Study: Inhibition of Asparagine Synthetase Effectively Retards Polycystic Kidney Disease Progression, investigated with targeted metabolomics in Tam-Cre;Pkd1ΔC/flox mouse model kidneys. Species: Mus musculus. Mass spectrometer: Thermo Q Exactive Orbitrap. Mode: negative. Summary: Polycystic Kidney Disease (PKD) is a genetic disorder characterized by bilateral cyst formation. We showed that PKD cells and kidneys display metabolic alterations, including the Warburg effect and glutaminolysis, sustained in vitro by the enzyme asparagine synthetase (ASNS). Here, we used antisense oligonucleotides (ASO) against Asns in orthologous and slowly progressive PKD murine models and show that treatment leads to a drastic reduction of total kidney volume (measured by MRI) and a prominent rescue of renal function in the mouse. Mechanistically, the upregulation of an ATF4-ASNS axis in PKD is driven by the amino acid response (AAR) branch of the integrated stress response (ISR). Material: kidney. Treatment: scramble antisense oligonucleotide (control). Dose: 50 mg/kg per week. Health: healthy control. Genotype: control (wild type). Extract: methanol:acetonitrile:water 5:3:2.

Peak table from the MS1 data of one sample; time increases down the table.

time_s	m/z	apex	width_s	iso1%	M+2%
191	441.250	1.1e5	2	-	-
191	870.619	7.4e4	2	-	-
191	403.252	6.5e4	3	-	-
191	99.926	4.0e5	4	-	-
191	594.376	1.4e5	8	-	-
191	100.926	6.9e4	7	-	-
192	770.513	7.4e4	11	-	-
192	306.197	7.1e4	7	-	-
192	784.522	7.1e4	5	-	-
192	760.515	6.2e4	7	-	-
192	248.582	1.5e5	5	-	-
192	118.933	7.5e5	4	-	-
192	389.293	3.1e5	11	-	-
192	218.852	8.6e4	5	-	-
192	536.406	8.3e4	8	-	-
192	112.955	8.2e4	2	-	-
193	389.296	2.4e5	5	-	-
193	165.041	9.1e4	12	-	-
193	355.285	8.2e4	2	-	-
193	618.485	7.4e4	2	-	-
193	85.030	7.0e4	32	-	-
193	213.150	6.4e4	2	-	-
193	460.284	7.0e4	5	-	-
193	126.965	6.2e5	5	-	-
193	854.591	9.7e4	12	45	-
194	452.278	1.4e5	7	-	-
194	597.368	9.0e4	5	-	-
194	547.422	7.9e4	10	-	-
194	743.641	7.8e4	2	67	-
194	816.533	6.6e4	3	-	-
194	645.130	6.4e4	2	-	-
194	599.544	4.7e5	3	37	-
194	431.356	9.5e4	2	-	-
194	313.079	9.2e4	3	-	-
194	366.217	6.4e4	4	-	-
194	223.118	7.0e4	9	-	-
194	365.237	9.5e4	2	-	-
194	203.056	7.4e4	9	-	-
194	669.459	7.2e4	3	-	-
195	106.041	6.6e5	2	-	-
195	83.025	5.5e5	1	-	-
195	433.333	9.9e4	3	-	-
195	116.939	1.4e5	2	-	-
195	245.067	6.6e4	7	-	-
195	116.951	6.7e4	9	-	-
196	134.897	7.5e4	2	-	-
196	83.058	5.8e5	3	-	-
196	333.280	9.2e4	2	-	-
197	393.278	5.6e5	2	-	-
197	403.306	1.7e5	2	35	-
197	261.985	7.2e4	14	-	-
197	83.169	2.7e5	3	-	-
197	395.275	1.7e5	3	25	-
197	126.965	6.0e5	2	-	-
197	99.926	4.0e5	6	-	-
197	803.564	7.5e4	3	-	-
197	169.051	6.6e4	4	-	-
198	847.443	6.2e5	7	-	-
198	429.213	5.8e5	1	-	-
198	389.326	2.2e5	15	-	-
198	394.281	1.6e5	3	-	-
198	849.448	1.1e5	6	-	-
198	389.331	8.8e4	10	-	-
198	83.281	8.3e4	7	-	-
198	741.527	7.9e4	5	-	-
198	186.881	7.5e4	4	-	-
198	612.385	7.5e4	3	-	-
198	269.212	6.5e4	4	-	-
198	426.187	6.4e4	4	-	-
198	78.919	5.0e5	5	-	-
198	136.863	1.4e5	4	-	-
198	381.374	6.9e4	9	-	-
198	99.926	3.6e5	1	-	-
198	344.175	8.3e4	2	-	-
199	751.530	8.8e4	3	-	-
200	365.236	9.8e4	2	-	-
200	99.020	7.1e4	4	-	-
200	599.544	4.3e5	2	48	-
200	743.642	8.7e4	2	38	-
200	431.356	8.0e4	3	-	-
200	838.432	6.4e4	4	-	-
200	83.025	5.1e5	2	-	-
200	355.285	7.2e4	3	-	-
200	96.009	6.9e4	9	-	-
201	740.522	9.9e4	8	-	-
201	134.897	7.6e4	2	-	-
201	803.564	6.8e4	2	-	-
201	80.917	5.5e5	16	-	-
201	161.046	7.1e4	16	-	-
201	180.034	3.1e5	22	-	-
201	389.292	2.0e5	4	-	-
202	848.446	2.4e5	4	-	-
202	97.328	8.8e4	3	-	-
202	538.387	6.8e4	5	-	-
202	78.919	5.2e5	1	-	-
202	792.533	7.0e4	2	-	-
202	185.118	6.4e4	6	-	-
202	156.945	4.1e5	29	-	-
202	295.264	2.0e5	3	-	-
202	134.897	1.0e5	1	-	-
202	223.118	6.4e4	14	-	-
203	614.358	1.7e5	8	-	-
203	359.296	1.5e5	3	-	-
203	112.988	7.9e4	3	-	-
203	199.170	6.7e4	2	-	-
204	78.919	5.0e5	2	-	-
204	446.170	9.7e4	16	-	-
204	792.517	9.6e4	8	-	-
204	366.217	8.1e4	4	-	-
204	342.247	7.6e4	13	-	-
204	221.082	7.3e4	6	-	-
204	83.058	3.7e5	2	-	-
204	677.550	2.9e5	16	-	-
204	590.339	8.9e4	2	-	-
204	97.328	7.9e4	3	-	-
204	654.462	7.4e4	5	-	-
205	844.563	8.8e4	9	-	-
205	485.272	4.1e5	4	-	-
205	844.607	3.0e5	18	-	-
205	589.336	2.1e5	9	-	-
205	653.459	1.6e5	19	-	-
205	678.553	1.6e5	15	-	-
205	573.310	1.4e5	4	-	-
205	397.254	1.0e5	4	-	-
205	85.949	9.8e4	7	-	-
205	820.563	8.9e4	4	-	-
205	585.360	8.3e4	8	-	-
205	759.509	7.5e4	4	70	-
205	618.485	7.0e4	5	-	-
205	799.550	6.8e4	3	-	-
205	445.372	6.7e4	2	-	-
205	783.519	6.6e4	9	-	-
205	587.339	4.5e5	11	-	-
205	116.925	2.6e5	2	-	-
205	669.298	1.3e5	10	60	-
205	679.546	1.1e5	6	-	-
205	873.459	1.1e5	2	-	-
205	792.533	1.1e5	2	-	-
205	196.028	9.2e4	3	-	-
205	551.362	7.8e4	4	-	-
206	353.200	7.5e4	11	-	-
206	342.173	7.3e4	2	-	-
206	116.941	6.4e4	10	-	-
206	407.266	6.4e4	5	-	-
206	276.058	8.3e4	18	-	-
206	99.020	7.6e4	4	-	-
206	97.328	6.8e4	2	-	-
207	78.919	4.7e5	2	-	-
207	302.073	7.0e4	14	-	-
207	287.994	6.7e4	22	-	-
207	588.342	1.8e5	8	-	-
207	158.935	6.7e4	2	-	-
207	240.077	1.2e5	10	-	-
207	239.060	1.1e5	5	-	-
207	874.463	8.0e4	1	-	-
208	443.242	2.2e5	13	-	-
208	776.543	6.5e4	6	-	-
208	468.289	9.8e4	1	-	-
208	423.384	8.3e4	4	-	-
208	277.051	3.0e5	20	-	-
209	126.965	6.7e5	7	-	-
209	78.919	6.3e5	11	-	-
209	80.917	5.7e5	6	-	-
209	136.863	1.2e5	4	-	-
209	445.239	9.8e4	6	-	-
209	680.550	7.2e4	7	-	-
209	478.294	1.4e5	9	31	-
209	740.524	8.2e4	1	-	-
209	405.278	6.8e4	2	-	-
210	369.301	2.7e5	3	26	-
210	570.331	8.5e4	11	-	-
210	103.040	8.2e4	10	-	-
210	276.054	8.9e4	10	-	-
210	241.108	6.5e4	9	-	-
210	116.935	1.2e5	1	-	-
210	366.218	8.8e4	2	-	-
211	275.054	7.3e5	26	-	-
211	106.041	5.6e5	2	-	-
211	132.900	5.5e5	2	-	-
211	137.892	3.1e5	5	-	-
211	68.996	1.9e5	10	-	-
211	117.932	1.4e5	1	-	-
211	138.890	1.1e5	1	-	-
211	213.150	7.4e4	14	-	-
211	97.328	7.4e4	6	-	-
211	680.549	6.8e4	2	-	-
211	146.035	6.5e4	8	-	-
211	227.092	8.7e4	3	-	-
211	171.048	6.6e4	6	-	-
211	804.576	7.7e4	5	-	-
212	243.124	6.4e4	6	-	-
212	389.292	1.5e5	7	-	-
212	371.138	9.8e4	5	-	-
212	731.436	6.7e4	19	-	-
212	241.075	6.6e4	6	-	-
212	136.863	9.2e4	4	-	-
213	155.866	7.3e4	9	-	-
213	783.519	6.9e4	6	-	-
213	65.015	1.4e5	1	-	-
214	365.164	2.0e5	18	-	-
214	156.945	4.7e5	7	-	-
214	173.045	4.6e5	1	-	-
214	421.148	1.3e5	18	-	-
214	573.310	8.4e4	3	-	-
214	345.883	7.5e4	2	-	-
214	343.886	9.1e4	1	-	-
214	366.217	7.9e4	3	-	-
214	97.328	6.6e4	2	-	-
214	157.051	1.2e5	9	-	-
215	83.025	4.4e5	1	-	-
215	106.041	3.3e5	2	-	-
215	126.965	6.3e5	2	-	-
215	592.323	6.4e4	9	-	-
215	136.863	1.0e5	2	-	-
216	200.986	7.3e4	8	-	-
216	687.578	6.5e4	2	-	-
217	217.854	4.6e5	12	-	-
217	342.178	3.0e5	14	-	-
217	389.292	1.5e5	7	-	-
217	136.863	1.1e5	2	-	-
217	347.094	1.1e5	7	-	-
217	826.560	7.6e4	10	-	-
217	877.509	6.7e4	4	-	-
217	100.926	8.5e4	9	-	-
217	156.945	5.7e5	3	-	-
217	249.078	6.3e4	4	-	-
218	166.994	2.0e5	8	-	-
218	401.141	1.1e5	8	-	-
218	273.075	9.1e4	5	-	-
218	846.438	6.6e4	3	-	-
218	342.173	1.5e5	7	-	-
218	71.014	6.5e4	4	-	-
218	227.015	6.4e4	9	-	-
218	759.509	7.4e4	8	-	-
218	525.201	8.7e4	11	-	-
219	107.923	1.7e5	3	-	-
219	136.863	1.1e5	2	-	-
219	383.189	1.0e5	4	-	-
219	70.816	1.0e5	1	-	-
219	345.282	8.2e4	5	-	-
219	285.271	6.2e5	3	-	-
219	567.536	5.7e5	3	-	-
219	319.241	5.4e5	3	21	31
219	201.957	4.5e5	5	-	-
219	329.270	3.5e5	4	-	-
219	758.660	2.2e5	5	41	-
219	590.472	1.9e5	4	-	-
219	112.955	1.8e5	5	-	-
219	153.869	1.4e5	3	-	-
219	155.866	8.2e4	7	-	-
219	130.957	7.6e4	5	-	-
219	641.591	7.4e4	3	-	-
219	126.965	6.3e5	10	-	-
219	99.926	6.1e5	8	-	-
219	136.965	8.2e4	1	-	-
219	392.284	7.8e4	4	-	-
220	117.932	2.3e5	4	-	-
220	78.919	5.2e5	3	-	-
220	446.375	3.6e5	3	17	-
220	568.539	2.0e5	3	-	-
220	344.175	1.1e5	6	-	-
220	70.816	1.1e5	2	-	-
220	218.852	1.1e5	10	-	-
220	68.174	1.1e5	4	-	-
220	723.497	6.7e4	6	-	-
220	451.291	6.7e4	6	-	-
220	112.986	7.1e5	2	-	-
220	757.657	4.3e5	4	-	-
220	589.469	3.7e5	5	-	-
220	523.349	2.3e5	3	-	-
220	214.859	2.1e5	11	-	-
220	569.329	1.6e5	13	-	-
220	571.326	9.0e4	7	-	-
220	115.921	7.6e4	5	-	-
220	330.273	6.7e4	4	-	-
220	261.985	6.6e4	2	-	-
220	419.151	3.4e5	26	-	-
221	429.213	2.0e5	5	-	-
221	794.547	7.6e4	3	-	-
221	775.540	6.9e4	2	-	-
221	156.945	6.4e5	7	-	-
221	83.025	5.1e5	1	-	-
221	136.863	1.3e5	4	-	-
221	174.934	7.2e4	4	-	-
221	70.816	6.4e4	2	-	-
221	119.933	2.0e5	9	-	-
221	591.321	1.1e5	10	-	-
221	737.496	6.7e4	3	-	-
222	112.986	6.0e5	2	-	-
222	87.009	5.5e5	6	-	-
222	310.283	1.7e5	5	-	-
222	114.020	9.5e4	5	-	-
222	115.950	6.9e4	6	-	-
222	158.935	1.1e5	2	-	-
222	146.035	7.3e4	7	-	-
222	367.272	6.5e4	6	-	-
223	80.917	5.7e5	5	-	-
223	165.019	2.3e5	3	-	-
223	132.923	9.6e4	11	-	-
223	185.046	9.6e4	4	-	-
223	329.288	2.1e5	3	-	-
223	194.906	2.0e5	10	-	-
223	367.358	1.7e5	4	39	-
223	702.597	1.1e5	6	-	-
223	215.056	9.8e4	7	-	-
223	655.456	9.3e4	2	-	-
223	221.082	8.5e4	4	-	-
223	97.328	7.2e4	4	-	-
223	101.934	6.6e4	2	-	-
223	78.919	5.0e5	15	-	-
223	303.109	1.0e5	4	-	-
223	181.014	7.2e4	4	-	-
223	459.351	6.4e4	5	-	-
223	125.900	6.2e4	2	-	-
224	639.575	7.0e4	3	-	-
224	99.926	5.4e5	1	-	-
224	203.056	1.9e5	4	-	-
224	222.121	8.8e4	5	-	-
224	169.051	6.4e4	3	-	-
224	100.934	4.4e5	10	-	-
224	864.449	2.1e5	8	-	-
224	346.993	2.1e5	3	-	-
224	535.413	1.7e5	5	-	-
224	144.923	1.4e5	1	-	-
224	97.066	1.2e5	5	-	-
224	352.202	7.8e4	4	-	-
224	289.093	7.8e4	6	-	-
224	377.290	3.3e5	4	-	-
224	285.083	3.2e5	4	-	-
224	207.106	2.6e5	4	-	-
224	140.986	2.3e5	2	-	-
224	579.357	1.7e5	4	-	-
224	189.077	1.5e5	2	-	-
224	152.986	1.4e5	3	-	-
224	133.051	1.3e5	2	-	-
224	210.044	1.2e5	2	-	-
224	243.087	1.1e5	4	-	-
224	102.020	1.1e5	3	-	-
224	189.040	1.0e5	3	-	-
224	289.129	9.7e4	2	-	-
224	247.119	6.8e4	3	-	-
224	173.118	6.7e4	5	-	-
224	783.519	6.7e4	8	-	-
224	146.046	6.4e4	2	-	-
225	87.009	6.8e5	3	-	-
225	103.004	6.6e5	4	-	-
225	231.087	6.2e5	3	-	-
225	159.066	4.5e5	4	-	-
225	173.046	4.0e5	11	-	-
225	473.385	4.0e5	4	40	-
225	245.103	3.4e5	5	21	-
225	425.185	2.8e5	6	20	-
225	175.061	2.8e5	3	-	-
225	201.077	2.7e5	4	-	-
225	129.056	2.4e5	6	-	-
225	259.119	2.3e5	3	-	-
225	101.024	2.0e5	4	-	-
225	217.072	1.9e5	3	-	-
225	121.030	1.8e5	3	-	-
225	257.103	1.7e5	2	-	-
225	73.030	1.6e5	3	-	-
225	687.578	1.5e5	2	-	-
225	418.300	1.4e5	2	-	-
225	261.098	1.4e5	2	-	-
225	453.271	1.4e5	3	-	-
225	171.066	1.4e5	3	-	-
225	127.040	1.3e5	3	-	-
225	259.082	1.2e5	4	-	-
225	243.124	1.1e5	4	-	-
225	255.088	1.1e5	3	-	-
225	232.069	1.1e5	1	-	-
225	237.098	1.1e5	5	-	-
225	227.092	1.1e5	4	-	-
225	275.114	1.0e5	3	-	-
225	171.048	9.4e4	9	-	-
225	227.041	9.2e4	2	-	-
225	245.067	8.8e4	3	-	-
225	343.177	8.5e4	2	-	-
225	229.145	7.7e4	4	-	-
225	145.014	7.6e4	3	-	-
225	261.134	7.5e4	3	-	-
225	85.030	7.4e4	8	-	-
225	347.135	7.4e4	2	-	-
225	329.161	7.3e4	3	-	-
225	145.087	7.0e4	4	-	-
225	925.509	6.9e4	2	-	-
225	597.368	6.7e4	2	-	-
225	233.103	6.6e4	5	-	-
225	285.098	6.4e4	4	-	-
225	287.150	6.4e4	5	-	-
225	241.217	6.3e4	4	-	-
225	285.134	6.3e4	4	-	-
225	128.035	5.2e5	1	-	-
225	145.051	4.6e5	5	-	-
225	299.099	4.6e5	8	-	-
225	215.092	4.5e5	3	-	-
225	885.550	3.1e5	2	56	-
225	273.098	2.7e5	2	-	-
225	161.046	2.7e5	3	-	-
225	701.594	2.6e5	4	-	-
